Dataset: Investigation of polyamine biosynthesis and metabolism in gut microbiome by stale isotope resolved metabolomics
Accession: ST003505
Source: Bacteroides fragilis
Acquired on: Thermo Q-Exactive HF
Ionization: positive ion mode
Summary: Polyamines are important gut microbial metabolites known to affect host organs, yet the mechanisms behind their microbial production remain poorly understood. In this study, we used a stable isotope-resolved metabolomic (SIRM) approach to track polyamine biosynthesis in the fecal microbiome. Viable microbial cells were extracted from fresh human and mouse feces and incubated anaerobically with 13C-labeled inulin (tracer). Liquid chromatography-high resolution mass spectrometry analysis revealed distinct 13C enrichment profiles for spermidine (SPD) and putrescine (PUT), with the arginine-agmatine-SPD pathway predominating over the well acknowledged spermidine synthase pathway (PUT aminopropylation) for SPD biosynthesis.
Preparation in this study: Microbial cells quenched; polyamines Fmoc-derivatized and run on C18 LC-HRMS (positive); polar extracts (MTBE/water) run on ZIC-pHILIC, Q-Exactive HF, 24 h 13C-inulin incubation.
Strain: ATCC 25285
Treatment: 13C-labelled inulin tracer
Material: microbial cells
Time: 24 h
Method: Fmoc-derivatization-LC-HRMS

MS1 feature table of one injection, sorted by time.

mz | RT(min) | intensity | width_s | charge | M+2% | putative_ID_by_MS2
296.1646 | 9.24 | 1.2e7 | 8 | 1 | - |
357.1808 | 9.24 | 1.1e7 | 8 | 1 | - |
118.0865 | 9.25 | 1.3e8 | 8 | 1 | - |
116.0709 | 9.25 | 4.9e7 | 8 | 1 | 10 |
194.1177 | 9.25 | 3.1e7 | 10 | 1 | - |
453.1674 | 9.25 | 1.3e7 | 11 | 1 | - |
98.0605 | 9.25 | 1.0e7 | 8 | - | - |
362.1362 | 9.27 | 9.0e7 | 7 | 1 | 4 |
378.1103 | 9.27 | 1.9e7 | 7 | 1 | 7 |
352.1542 | 9.27 | 8.6e6 | 10 | 1 | - | C21H22NO4+
437.1934 | 9.28 | 3.0e7 | 10 | 1 | 5 |
699.3062 | 9.33 | 1.8e7 | 7 | 1 | 16 |
91.0547 | 9.33 | 1.6e7 | 3 | - | - |
188.0706 | 9.36 | 7.4e7 | 11 | 1 | - |
249.0869 | 9.36 | 3.7e7 | 12 | 1 | - |
181.0648 | 9.36 | 2.0e7 | 11 | 1 | - |
427.1651 | 9.37 | 9.5e8 | 11 | 1 | 5 | C26H22N2O4 [M+H]+
205.0972 | 9.37 | 4.9e7 | 11 | - | - | Tryptophan, C11H12N2O2 [M+H]+
183.0846 | 9.37 | 4.9e7 | 11 | 1 | - |
449.1471 | 9.37 | 3.4e7 | 11 | 1 | - |
444.1916 | 9.37 | 8.9e6 | 14 | 1 | - |
121.0650 | 9.40 | 9.0e8 | 10 | 1 | - |
179.0855 | 9.40 | 8.5e8 | 12 | 1 | 1 |
182.0812 | 9.40 | 4.6e8 | 11 | - | - | C9H12NO3+
360.1592 | 9.40 | 2.8e8 | 11 | 1 | 4 | C23H22NO3+
118.0654 | 9.40 | 6.3e7 | 7 | 1 | - |
382.1413 | 9.40 | 5.9e7 | 13 | 1 | 4 |
103.0546 | 9.40 | 5.1e7 | 9 | 1 | - |
164.0706 | 9.40 | 5.0e7 | 10 | 1 | - | C9H10NO2+
91.0547 | 9.40 | 3.4e7 | 5 | 1 | - |
178.0777 | 9.40 | 3.0e7 | 10 | - | - |
93.0704 | 9.40 | 1.4e7 | 8 | 1 | - |
159.0917 | 9.40 | 1.3e7 | 10 | 1 | - | C10H11N2+
316.1696 | 9.40 | 9.9e6 | 9 | 1 | - |
146.0601 | 9.40 | 9.3e6 | 11 | 1 | - | C9H8NO+
719.3111 | 9.42 | 2.5e8 | 9 | 1 | 14 |
91.0548 | 9.44 | 2.8e7 | 7 | - | - |
355.1288 | 9.44 | 1.2e7 | 12 | 1 | - |
398.1154 | 9.45 | 1.3e7 | 15 | 1 | - |
451.2226 | 9.46 | 1.0e8 | 9 | 1 | 5 |
118.0865 | 9.46 | 1.5e7 | 13 | - | - |
485.2072 | 9.47 | 4.8e7 | 8 | 1 | 6 |
118.0654 | 9.49 | 2.7e7 | 6 | - | - |
473.2047 | 9.49 | 1.3e7 | 12 | 1 | 5 | C26H30N2NaO5+
122.0684 | 9.51 | 3.6e7 | 5 | - | - |
429.2174 | 9.52 | 2.1e7 | 7 | 1 | 5 |
220.0701 | 9.54 | 9.3e6 | 16 | 2 | - |
451.1995 | 9.55 | 1.1e7 | 7 | 1 | 7 |
213.5543 | 9.65 | 9.7e6 | 8 | 2 | - |
86.0970 | 9.66 | 1.3e7 | 2 | - | - |
747.3063 | 9.67 | 1.9e7 | 8 | 1 | 20 |
130.0863 | 9.67 | 1.6e7 | 2 | - | - |
410.1363 | 9.67 | 1.2e8 | 10 | 1 | - |
426.1104 | 9.67 | 2.4e7 | 10 | 1 | 8 |
120.0810 | 9.68 | 3.9e8 | 3 | - | - | C8H10N+
388.1543 | 9.68 | 1.9e8 | 10 | - | - | C24H22NO4+
167.0897 | 9.68 | 6.6e7 | 9 | 1 | - |
103.0547 | 9.68 | 3.8e7 | 4 | - | - |
344.1646 | 9.68 | 3.7e7 | 10 | - | - |
146.0601 | 9.68 | 1.4e7 | 3 | - | - |
794.2748 | 9.68 | 1.0e7 | 8 | 2 | - |
775.3012 | 9.69 | 3.1e7 | 7 | 1 | 10 |
813.2482 | 9.70 | 8.4e6 | 9 | 1 | - |
120.0810 | 9.71 | 4.5e8 | 6 | 1 | - | C8H10N+
103.0546 | 9.71 | 4.4e7 | 6 | 1 | - |
146.0601 | 9.71 | 1.4e7 | 5 | - | - |
777.7842 | 9.71 | 8.8e6 | 10 | 2 | - |
166.0863 | 9.72 | 6.3e8 | 9 | - | - | C9H12NO2+
133.1054 | 9.72 | 1.8e7 | 4 | - | - |
345.1680 | 9.72 | 9.3e6 | 9 | 1 | - |
389.1577 | 9.73 | 5.3e7 | 10 | - | - |
405.1810 | 9.73 | 1.8e7 | 10 | 1 | - |
741.3169 | 9.74 | 3.8e7 | 9 | 1 | 10 | C32H44F3N8O9+
179.0821 | 9.74 | 2.2e7 | 12 | 1 | - |
397.1547 | 9.74 | 1.6e7 | 9 | - | - |
707.3325 | 9.75 | 3.1e7 | 9 | 1 | - |
179.0855 | 9.77 | 1.0e9 | 13 | 1 | 1 |
132.1020 | 9.77 | 3.5e8 | 11 | 1 | - | C6H14NO2+
86.0970 | 9.77 | 7.4e7 | 12 | 1 | - |
130.0864 | 9.77 | 5.7e7 | 12 | 1 | 4 |
121.0845 | 9.77 | 3.0e7 | 4 | - | - |
178.0778 | 9.77 | 2.6e7 | 13 | - | - |
354.1700 | 9.78 | 2.1e8 | 10 | 1 | 3 | C21H24NO4+
176.0918 | 9.78 | 1.0e8 | 10 | 1 | 1 | C7H14NO4+
310.1801 | 9.78 | 2.7e7 | 11 | 1 | 4 | C20H24NO2+
371.1966 | 9.79 | 1.9e7 | 12 | 1 | - |
121.0651 | 9.82 | 1.6e8 | 2 | - | - | C8H9O+
182.0813 | 9.82 | 1.1e8 | 2 | - | - | C9H12NO3+
358.3680 | 9.82 | 1.6e7 | 2 | - | - |
118.0654 | 9.82 | 1.5e7 | 4 | - | - |
118.0865 | 9.82 | 1.2e7 | 11 | - | - |
549.7250 | 9.84 | 1.2e7 | 15 | 2 | - |
376.1520 | 9.85 | 1.8e8 | 12 | 1 | 3 | C21H23NNaO4+
392.1259 | 9.85 | 4.0e7 | 15 | 1 | 5 |
402.2176 | 9.85 | 1.4e7 | 7 | 1 | - |
743.2960 | 9.85 | 1.4e7 | 12 | 2 | - |
373.1435 | 9.85 | 1.3e7 | 25 | 2 | - |
760.2904 | 9.85 | 1.2e7 | 16 | 2 | - |
566.7170 | 9.85 | 1.1e7 | 18 | 2 | - |
468.4413 | 9.93 | 3.2e7 | 9 | 1 | 7 |
226.0807 | 9.97 | 1.5e7 | 32 | - | - |
130.0865 | 10.02 | 1.6e7 | 6 | - | - |
540.4261 | 10.14 | 9.3e7 | 9 | 1 | 7 |
90.5264 | 10.24 | 9.1e6 | 31 | - | - |
121.0650 | 10.31 | 1.3e7 | 7 | - | - | C8H9O+
328.1366 | 10.32 | 1.4e7 | 8 | 1 | 5 | C19H22NO2S+
225.1486 | 10.36 | 1.9e7 | 8 | 1 | 19 | C13H21O3+
252.2323 | 10.36 | 8.5e6 | 10 | 1 | 8 | C16H30NO+
90.5264 | 10.51 | 9.4e6 | 28 | - | - |
383.1756 | 10.57 | 2.0e7 | 9 | 1 | 4 | C25H23N2O2+
272.2585 | 10.78 | 1.7e7 | 11 | 1 | 14 | C16H34NO2+
121.0651 | 10.81 | 9.7e6 | 11 | - | - | C8H9O+
563.2542 | 10.90 | 1.6e7 | 10 | 1 | 8 |
105.0702 | 10.95 | 2.9e7 | 2 | - | - |
760.3161 | 10.96 | 1.9e7 | 9 | 1 | 20 |
591.2489 | 10.98 | 3.2e7 | 8 | 1 | 9 |
212.0727 | 10.98 | 9.2e6 | 19 | 2 | - |
118.0654 | 11.02 | 1.2e7 | 6 | 1 | - |
105.0703 | 11.03 | 1.7e8 | 10 | 1 | - |
178.0778 | 11.03 | 8.9e6 | 10 | 1 | - |
179.0855 | 11.04 | 2.6e8 | 10 | 1 | 1 |
166.0863 | 11.04 | 1.5e8 | 10 | 1 | - | C9H12NO2+
344.1645 | 11.04 | 7.2e7 | 8 | 1 | 3 | C23H22NO2+
366.1466 | 11.04 | 4.7e7 | 9 | 1 | 4 |
687.3215 | 11.04 | 3.3e7 | 6 | 1 | 13 |
600.2129 | 11.05 | 1.4e8 | 7 | 1 | 9 |
431.3116 | 11.05 | 1.9e7 | 11 | 1 | 9 | C22H43N2O6+
382.1204 | 11.05 | 1.1e7 | 10 | 1 | - |
239.1642 | 11.08 | 1.4e7 | 18 | 1 | 16 | C14H23O3+
132.1020 | 11.32 | 3.0e7 | 9 | 1 | - | C6H14NO2+
568.4572 | 11.37 | 4.8e7 | 10 | 1 | 8 |
556.2231 | 11.43 | 1.3e7 | 10 | 1 | - |
359.2943 | 11.49 | 1.2e7 | 9 | 1 | - | C24H39O2+
130.0864 | 11.53 | 1.0e7 | 7 | 1 | - | C6H12NO2+
149.0233 | 11.55 | 3.2e8 | 8 | 1 | 1 |
279.1590 | 11.55 | 1.8e8 | 8 | 1 | 2 |
205.0859 | 11.55 | 5.4e7 | 8 | 1 | - |
301.1409 | 11.55 | 3.1e7 | 8 | 1 | 2 |
180.0888 | 11.69 | 1.6e7 | 14 | - | - |
533.2430 | 11.71 | 6.0e8 | 12 | 1 | 8 | C34H33N2O4+
178.0777 | 11.71 | 1.1e7 | 13 | - | - |
512.5035 | 11.71 | 9.1e6 | 11 | 1 | 8 |
179.0855 | 11.72 | 1.0e8 | 13 | - | - |
337.1544 | 11.72 | 4.9e7 | 12 | 1 | - |
311.1752 | 11.72 | 4.1e7 | 12 | 1 | - |
555.2253 | 11.72 | 2.7e7 | 17 | - | - |
115.0868 | 11.72 | 2.6e7 | 8 | 1 | - | C5H11N2O+
115.0868 | 11.78 | 1.8e7 | 7 | - | - | C5H11N2O+
556.2230 | 11.80 | 2.7e8 | 8 | 1 | 8 | C25H28F2N9O4+
253.1797 | 11.83 | 2.6e7 | 8 | 1 | 21 |
129.1023 | 11.98 | 2.0e7 | 4 | 1 | - |
570.2442 | 11.98 | 9.4e6 | 43 | - | - |
547.2584 | 11.99 | 7.5e8 | 18 | 1 | 8 |
325.1909 | 11.99 | 4.0e7 | 18 | - | - | C20H25N2O2+
351.1702 | 11.99 | 2.4e7 | 18 | 1 | 3 |
129.1024 | 12.04 | 1.7e7 | 8 | - | - | C6H13N2O+
310.2739 | 12.09 | 1.2e7 | 17 | 1 | - | C19H36NO2+
569.2410 | 12.13 | 2.4e7 | 43 | - | - |
441.3727 | 12.16 | 1.7e7 | 10 | 1 | 6 | C30H49O2+
403.2326 | 12.29 | 1.0e8 | 9 | 1 | 4 |
425.2145 | 12.29 | 2.9e7 | 9 | 1 | - |
329.1594 | 12.29 | 2.2e7 | 9 | 1 | 2 | C16H25O7+
267.1955 | 12.34 | 1.8e7 | 19 | 1 | 15 | C16H27O3+
485.2897 | 12.43 | 4.0e7 | 7 | 1 | 6 | C29H41O6+
336.3260 | 12.43 | 2.1e7 | 10 | 1 | 3 | C22H42NO+
507.2718 | 12.43 | 1.3e7 | 7 | 1 | 6 |
502.3162 | 12.43 | 1.2e7 | 7 | 1 | 7 |
533.2436 | 12.48 | 2.2e7 | 38 | - | - | C34H33N2O4+
263.2370 | 12.52 | 2.5e7 | 9 | 1 | 2 | C18H31O+
280.2634 | 12.53 | 2.6e8 | 9 | 1 | - |
357.2999 | 12.58 | 3.2e7 | 9 | 1 | 3 | C21H41O4+
339.2894 | 12.58 | 1.5e7 | 8 | 1 | 3 | C21H40O4 [M+H-H2O]+
534.2469 | 12.58 | 8.5e6 | 38 | - | - |
439.3031 | 12.59 | 3.7e7 | 9 | 1 | 4 |
399.3105 | 12.59 | 3.6e7 | 9 | 1 | 4 |
124.0872 | 12.65 | 9.0e6 | 7 | 1 | - | C6H10N3+
251.0469 | 12.68 | 2.1e7 | 9 | 1 | - |
352.3211 | 12.81 | 1.1e7 | 12 | 1 | - |
352.3394 | 12.85 | 1.5e7 | 60 | 1 | 3 |
208.0605 | 12.87 | 1.0e7 | 10 | 1 | - |
599.2540 | 12.90 | 2.3e7 | 11 | 1 | 10 |
582.2275 | 12.90 | 1.9e7 | 10 | 1 | 9 |
404.1493 | 12.90 | 1.0e7 | 10 | 1 | - |
294.2792 | 13.11 | 3.5e7 | 11 | 1 | 15 |
281.2112 | 13.29 | 1.1e7 | 9 | 1 | 26 | C17H29O3+
256.2633 | 13.33 | 7.3e8 | 10 | 1 | 1 |
149.0234 | 13.34 | 2.0e7 | 4 | - | - |
283.2632 | 13.34 | 1.2e7 | 10 | 1 | 3 |
637.3052 | 13.36 | 4.0e7 | 8 | 1 | 8 |
654.3318 | 13.36 | 9.1e6 | 9 | 1 | 7 |
149.0234 | 13.41 | 5.1e7 | 4 | - | - |
124.0871 | 13.44 | 1.1e7 | 3 | 1 | - | C6H10N3+
149.0234 | 13.47 | 8.2e7 | 4 | - | - |
150.0267 | 13.52 | 1.3e7 | 5 | - | - |
149.0234 | 13.60 | 2.2e8 | 12 | - | - |
429.2401 | 13.60 | 2.4e7 | 24 | - | - |
391.2839 | 13.61 | 8.6e8 | 19 | 1 | 4 |
413.2661 | 13.61 | 8.6e7 | 22 | 1 | 4 |
803.5427 | 13.61 | 1.3e7 | 21 | 1 | 13 |
124.0871 | 13.61 | 1.1e7 | 3 | - | - | C6H10N3+
